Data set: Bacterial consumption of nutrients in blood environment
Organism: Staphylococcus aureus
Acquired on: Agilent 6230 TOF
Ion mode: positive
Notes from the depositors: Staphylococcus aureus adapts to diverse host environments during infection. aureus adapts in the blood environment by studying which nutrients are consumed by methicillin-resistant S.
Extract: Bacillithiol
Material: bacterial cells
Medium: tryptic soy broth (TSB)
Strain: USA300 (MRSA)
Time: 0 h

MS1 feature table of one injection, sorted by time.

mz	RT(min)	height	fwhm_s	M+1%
319.236	6.55	8.9e3	18	-
685.436	6.55	7.8e3	20	-
103.089	6.55	7.8e3	22	-
165.112	6.55	7.5e3	14	-
133.085	6.56	3.3e4	10	-
133.960	6.56	1.8e4	14	-
218.159	6.56	1.2e4	11	-
447.343	6.56	1.1e4	16	-
250.226	6.56	1.0e4	4	-
302.207	6.56	9.2e3	8	-
424.109	6.56	9.0e3	16	-
458.072	6.56	8.3e3	17	-
466.329	6.56	8.2e3	34	-
202.125	6.56	7.9e3	14	-
440.332	6.56	7.3e3	10	-
409.317	6.56	7.1e3	18	-
883.150	6.56	7.0e3	13	-
427.296	6.58	3.1e4	13	29
472.113	6.58	2.8e4	29	-
181.105	6.58	2.7e4	24	-
358.261	6.58	2.1e4	33	-
92.069	6.58	1.9e4	36	-
283.131	6.58	1.5e4	15	-
196.128	6.58	1.4e4	7	-
456.075	6.58	1.3e4	23	-
344.234	6.58	1.1e4	25	-
726.464	6.58	8.9e3	24	73
376.184	6.58	8.5e3	7	-
359.253	6.58	8.0e3	16	-
239.135	6.58	7.4e3	8	-
252.091	6.58	7.2e3	6	-
460.261	6.60	3.1e4	13	-
288.195	6.60	2.8e4	13	-
433.320	6.60	2.3e4	11	54
823.300	6.60	2.2e4	75	49
305.167	6.60	1.7e4	146	-
893.654	6.60	1.7e4	11	53
144.174	6.60	1.4e4	16	-
879.638	6.60	1.2e4	13	-
458.366	6.60	1.0e4	13	-
222.128	6.60	9.1e3	18	-
202.061	6.60	8.4e3	6	-
451.277	6.60	7.7e3	10	-
247.133	6.61	2.5e4	11	-
203.141	6.61	2.2e4	14	-
887.608	6.61	2.1e4	11	52
426.313	6.61	1.6e4	11	-
449.272	6.61	1.6e4	8	-
248.068	6.61	1.6e4	12	-
310.195	6.61	1.5e4	4	-
260.169	6.61	8.7e3	46	-
245.135	6.61	7.7e3	7	-
826.580	6.61	7.1e3	8	-
328.227	6.63	3.1e4	11	-
851.612	6.63	2.8e4	10	57
210.119	6.63	1.5e4	14	-
419.304	6.63	1.4e4	9	-
186.115	6.63	1.4e4	5	-
873.594	6.63	1.3e4	8	58
816.609	6.63	9.8e3	5	-
909.596	6.63	8.2e3	6	-
501.369	6.63	8.1e3	12	-
202.178	6.63	7.5e3	9	-
348.079	6.63	7.4e3	9	-
76.039	6.65	3.4e4	8	-
911.465	6.65	3.3e4	6	60
837.596	6.65	2.6e4	9	77
823.577	6.65	1.8e4	8	53
219.137	6.65	1.8e4	13	-
85.077	6.65	1.7e4	29	-
332.218	6.65	1.7e4	18	-
461.264	6.65	1.7e4	12	-
859.576	6.65	1.3e4	10	63
915.634	6.65	1.2e4	8	-
277.106	6.65	1.2e4	4	-
167.085	6.65	1.1e4	6	-
421.243	6.65	1.1e4	8	-
520.342	6.65	1.1e4	41	-
302.203	6.65	1.0e4	10	-
906.655	6.65	9.5e3	4	-
184.073	6.65	9.5e3	5	-
604.302	6.65	8.9e3	6	-
956.666	6.65	8.9e3	4	-
901.617	6.65	8.6e3	5	-
319.229	6.65	8.4e3	10	-
717.347	6.65	7.6e3	76	-
175.114	6.66	3.4e4	9	-
928.635	6.66	2.2e4	7	61
212.176	6.66	2.2e4	6	-
407.231	6.66	2.0e4	7	-
298.204	6.66	1.4e4	14	-
580.319	6.66	1.4e4	67	-
722.504	6.66	1.4e4	28	57
914.618	6.66	1.3e4	5	-
900.602	6.66	9.8e3	4	-
822.557	6.66	8.0e3	6	-
849.652	6.66	7.6e3	4	-
508.246	6.66	7.2e3	7	-
717.471	6.68	2.1e4	13	42
112.050	6.68	1.8e4	10	-
266.082	6.68	1.4e4	9	-
177.090	6.68	1.2e4	8	-
429.218	6.68	1.1e4	9	-
154.121	6.68	1.1e4	13	-
524.398	6.68	8.9e3	8	-
177.027	6.68	8.6e3	5	-
558.333	6.68	7.0e3	7	-
175.060	6.70	3.2e4	7	-
283.214	6.70	1.5e4	7	-
465.242	6.70	1.5e4	10	-
348.191	6.70	1.0e4	6	-
360.325	6.70	8.3e3	214	-
596.584	6.70	7.5e3	5	-
750.303	6.70	7.4e3	90	-
952.391	6.70	6.9e3	443	-
140.138	6.70	6.9e3	9	-
331.222	6.71	2.4e4	7	-
242.226	6.71	1.8e4	6	-
440.243	6.71	1.8e4	7	-
143.115	6.71	1.5e4	9	-
158.045	6.71	1.1e4	6	-
610.627	6.71	1.1e4	12	-
349.189	6.71	1.1e4	89	-
322.201	6.71	9.8e3	10	-
346.234	6.71	9.7e3	13	-
282.207	6.71	9.5e3	6	-
756.433	6.71	9.3e3	9	-
114.126	6.71	7.3e3	20	-
300.209	6.73	2.9e4	6	-
141.136	6.73	2.7e4	8	-
808.609	6.73	2.0e4	4	53
269.999	6.73	1.8e4	6	-
271.159	6.73	1.6e4	6	-
737.554	6.73	1.4e4	10	-
260.177	6.73	1.3e4	7	-
533.393	6.73	9.7e3	13	-
338.200	6.73	7.7e3	8	-
666.633	6.73	6.9e3	4	-
241.146	6.74	2.9e4	7	-
209.155	6.74	2.7e4	10	-
307.168	6.74	2.5e4	5	-
166.122	6.74	1.7e4	6	-
202.138	6.74	1.4e4	6	-
222.157	6.74	1.4e4	8	-
111.088	6.74	1.4e4	8	-
337.180	6.74	1.3e4	5	-
224.179	6.74	1.3e4	7	-
144.116	6.74	1.2e4	8	-
97.075	6.74	1.1e4	9	-
263.202	6.74	1.1e4	6	-
310.209	6.74	1.0e4	10	-
337.987	6.74	1.0e4	6	-
405.974	6.74	8.6e3	6	-
155.153	6.76	1.6e4	9	-
473.961	6.76	8.7e3	5	-
472.338	6.76	7.3e3	7	-
55.029	6.78	2.5e4	15	-
261.179	6.78	2.3e4	6	-
128.142	6.78	2.3e4	7	-
422.232	6.78	2.0e4	10	38
434.260	6.78	1.5e4	8	-
137.108	6.78	1.4e4	12	-
127.101	6.78	9.3e3	6	-
450.417	6.78	8.9e3	9	-
135.094	6.79	1.9e4	12	-
350.268	6.81	1.1e4	6	-
540.319	6.81	9.9e3	14	-
427.228	6.81	9.3e3	11	-
261.135	6.83	2.0e4	87	-
540.214	6.83	1.1e4	14	-
269.110	6.83	9.6e3	10	-
424.364	6.83	7.5e3	11	-
484.152	6.83	7.3e3	11	-
540.893	6.84	1.4e4	130	-
379.202	6.84	8.0e3	10	-
369.283	6.86	7.4e3	7	-
608.880	6.88	1.5e4	129	-
341.268	6.88	1.0e4	81	-
104.103	6.89	2.8e4	9	-
138.090	6.89	2.1e4	10	-
147.077	6.89	1.6e4	37	-
619.440	6.89	1.0e4	137	-
73.076	6.89	9.8e3	26	-
86.096	6.89	9.5e3	10	-
587.551	6.91	8.4e3	73	44
322.190	6.93	8.7e3	22	-
541.251	6.93	8.5e3	8	-
80.049	6.94	1.8e4	13	-
181.142	6.94	8.3e3	63	-
295.208	6.96	9.4e3	9	-
293.175	6.96	7.9e3	42	-
174.091	6.96	7.8e3	6	-
444.340	6.98	1.1e4	269	-
940.818	7.06	7.9e3	74	-
216.198	7.06	7.9e3	70	-
499.909	7.06	7.1e3	80	-
335.970	7.08	2.0e4	85	-
116.098	7.08	1.2e4	7	-
524.382	7.08	8.1e3	68	-
1042.798	7.09	3.0e4	78	-
115.086	7.09	1.9e4	77	-
905.455	7.09	1.1e4	15	51
974.812	7.11	3.5e4	78	18
532.216	7.11	2.1e4	15	-
132.101	7.11	1.7e4	6	-
396.242	7.11	1.6e4	15	-
362.247	7.11	1.1e4	16	41
431.922	7.11	7.9e3	83	-
267.982	7.13	2.0e4	78	-
241.021	7.13	1.5e4	129	-
566.209	7.13	1.4e4	14	51
575.417	7.13	1.2e4	171	-
430.240	7.14	2.8e4	29	-
352.984	7.14	1.0e4	88	-
108.080	7.16	2.6e4	36	-
532.718	7.16	1.0e4	16	-
600.207	7.16	7.7e3	14	-
771.858	7.16	7.1e3	29	-
258.036	7.18	1.4e4	139	-
1144.777	7.18	6.9e3	72	-
1178.771	7.19	2.2e4	77	-
284.996	7.19	1.1e4	80	-
1076.791	7.19	7.5e3	71	-
1008.804	7.21	8.3e3	74	-
227.958	7.23	9.8e3	82	-
217.008	7.28	2.9e4	128	-
193.098	7.28	8.6e3	23	-
322.186	7.28	8.4e3	10	-
171.116	7.28	8.1e3	14	-
517.373	7.29	8.2e3	174	-
160.035	7.29	7.2e3	12	-
872.832	7.34	7.2e3	73	-
385.297	7.36	1.5e4	83	-
1110.785	7.43	2.5e4	79	-
165.114	7.43	9.6e3	76	-
269.112	7.44	9.7e3	39	-
703.871	7.48	7.7e3	56	-
273.169	7.56	8.3e3	50	-
174.082	7.59	7.4e3	48	-
413.319	7.61	1.1e4	54	-
295.211	7.61	1.1e4	78	-
408.315	7.64	9.6e3	75	-
83.060	7.69	3.4e4	85	-
250.182	7.71	7.4e3	79	-
269.111	7.73	1.0e4	36	-
207.063	7.74	3.2e4	158	-
191.050	7.76	1.6e4	85	-
150.023	7.76	7.1e3	179	-
147.079	7.78	1.8e4	22	-
356.288	7.83	7.1e3	77	-
90.091	7.86	1.9e4	42	-
488.365	7.88	8.5e3	181	-
295.156	7.89	1.1e4	77	-
538.393	7.91	1.9e4	73	-
293.173	7.91	8.3e3	29	-
167.095	7.93	1.0e4	26	-
215.129	7.94	1.3e4	75	-
369.277	7.94	7.6e3	54	-
472.906	7.96	8.5e3	128	-
1016.799	7.96	7.8e3	82	-
553.374	7.96	7.1e3	55	-
145.110	7.98	1.3e4	19	-
948.812	7.98	8.6e3	86	-
143.154	7.98	7.3e3	57	-
133.007	7.99	1.3e4	157	-
744.853	7.99	9.4e3	90	-
880.826	7.99	8.2e3	84	-
828.810	8.01	7.9e3	91	-
1084.786	8.01	7.7e3	82	-
676.866	8.01	7.4e3	88	-
654.476	8.03	2.4e4	11	42
147.074	8.03	9.4e3	8	-
525.389	8.04	8.3e3	16	-
523.410	8.06	8.8e3	13	-
458.381	8.08	9.7e3	40	-
524.393	8.09	7.7e3	12	-
322.191	8.13	7.6e3	23	-
615.983	8.23	2.1e4	19	15
500.232	8.23	8.7e3	15	33
665.074	8.23	7.9e3	15	-
393.127	8.24	2.5e4	16	17
529.101	8.24	1.6e4	15	20
955.916	8.24	9.5e3	17	-
412.023	8.26	3.5e4	19	13
491.309	8.26	3.4e4	10	26
480.009	8.26	2.9e4	20	14
510.206	8.26	2.6e4	13	24
461.114	8.26	2.4e4	15	18
751.957	8.26	1.5e4	20	17
559.297	8.26	1.5e4	10	32
578.194	8.26	1.4e4	12	-
819.943	8.26	1.4e4	19	-
597.088	8.26	1.2e4	15	-
627.284	8.26	8.4e3	10	-
1023.902	8.26	8.1e3	18	-
547.996	8.28	2.4e4	19	15
96.078	8.28	1.5e4	32	-
887.929	8.28	1.2e4	18	25
219.208	8.28	9.5e3	21	-
352.250	8.28	7.6e3	14	-
683.970	8.29	1.7e4	19	-
58.065	8.29	1.5e4	21	-
192.180	8.31	8.4e3	30	-
209.063	8.33	1.2e4	20	-
295.215	8.34	1.4e4	29	-
147.086	8.49	7.5e3	5	-
676.599	8.53	1.2e4	21	42
654.476	8.54	1.9e4	25	46
523.410	8.54	7.7e3	27	-
458.378	8.56	8.8e3	21	-
760.824	8.59	9.0e3	41	-
178.139	8.63	2.8e4	28	-
624.851	8.63	9.3e3	41	-
692.837	8.63	9.0e3	40	-
416.049	8.66	8.7e3	29	-
415.297	8.66	7.2e3	31	-
355.285	8.68	2.6e4	25	24
215.129	8.68	1.2e4	20	-
482.278	8.68	1.1e4	21	38
472.113	8.68	1.0e4	28	-
341.267	8.68	9.9e3	23	-
174.035	8.68	9.5e3	158	-
964.784	8.68	7.3e3	34	-
537.398	8.69	2.7e4	19	-
473.107	8.69	2.6e4	28	27
265.181	8.69	1.2e4	25	-
556.864	8.69	1.1e4	36	-
295.156	8.69	9.6e3	21	-
896.798	8.69	7.6e3	38	-
553.373	8.71	2.5e4	15	39
409.191	8.71	1.3e4	26	-
538.385	8.71	1.1e4	14	-
269.107	8.71	1.0e4	63	-
447.146	8.71	9.1e3	16	-
718.840	8.71	8.3e3	35	-
405.116	8.71	7.9e3	8	-
371.266	8.71	7.1e3	27	-
189.055	8.73	1.6e4	15	-
559.521	8.73	1.5e4	20	42
358.984	8.73	1.3e4	28	-
575.488	8.73	1.1e4	15	36
406.334	8.73	8.3e3	22	-
582.866	8.73	7.8e3	35	-
167.095	8.73	7.2e3	19	-
417.045	8.74	2.7e4	27	22
121.016	8.74	2.7e4	15	-
90.091	8.74	2.0e4	27	-
854.816	8.74	9.7e3	32	-
147.072	8.74	9.4e3	23	-
360.982	8.74	8.6e3	23	-
147.102	8.74	8.3e3	17	-
786.828	8.74	8.2e3	32	-
922.801	8.74	7.7e3	28	-
353.127	8.76	1.2e4	27	-
293.173	8.76	8.1e3	17	-
87.055	8.76	7.4e3	19	-
514.879	8.78	9.9e3	31	-
524.386	8.81	7.7e3	57	-
751.956	8.93	1.0e4	18	-
819.943	8.93	8.1e3	19	-
887.930	8.93	7.8e3	17	-
412.023	8.96	3.1e4	17	13
480.009	8.98	2.8e4	17	13
683.970	8.98	1.2e4	19	-
510.206	8.99	3.4e4	13	26
393.127	8.99	2.6e4	15	16
547.996	8.99	2.3e4	18	13
461.114	8.99	2.1e4	15	17
96.078	8.99	1.9e4	21	-
529.101	8.99	1.5e4	15	-
578.193	8.99	1.5e4	13	23
224.033	8.99	1.4e4	16	-
597.087	8.99	1.3e4	13	-
458.196	8.99	1.0e4	14	-
292.021	8.99	8.6e3	16	-
695.270	8.99	8.1e3	11	-
58.065	9.01	2.8e4	18	-
352.249	9.01	2.1e4	10	-
627.284	9.01	1.7e4	11	31
276.119	9.01	1.3e4	17	-
341.114	9.01	1.2e4	16	-
390.207	9.01	1.2e4	12	-
500.232	9.01	9.5e3	13	38
360.008	9.01	7.2e3	17	-
733.061	9.01	7.2e3	13	-
218.154	9.03	1.7e4	23	22
615.983	9.03	1.4e4	19	-
665.074	9.03	9.1e3	13	-
427.997	9.03	7.2e3	15	-
260.163	9.08	1.5e4	19	-
221.189	9.08	1.3e4	17	-
1044.739	9.08	1.1e4	10	69
943.634	9.11	1.7e4	14	58
322.186	9.13	6.9e3	10	-
346.214	9.14	3.0e4	17	25
290.164	9.18	1.8e4	16	-
676.600	9.21	9.9e3	14	48
176.143	9.23	2.4e4	21	-
692.838	9.23	8.2e3	30	-
517.371	9.23	7.8e3	25	-
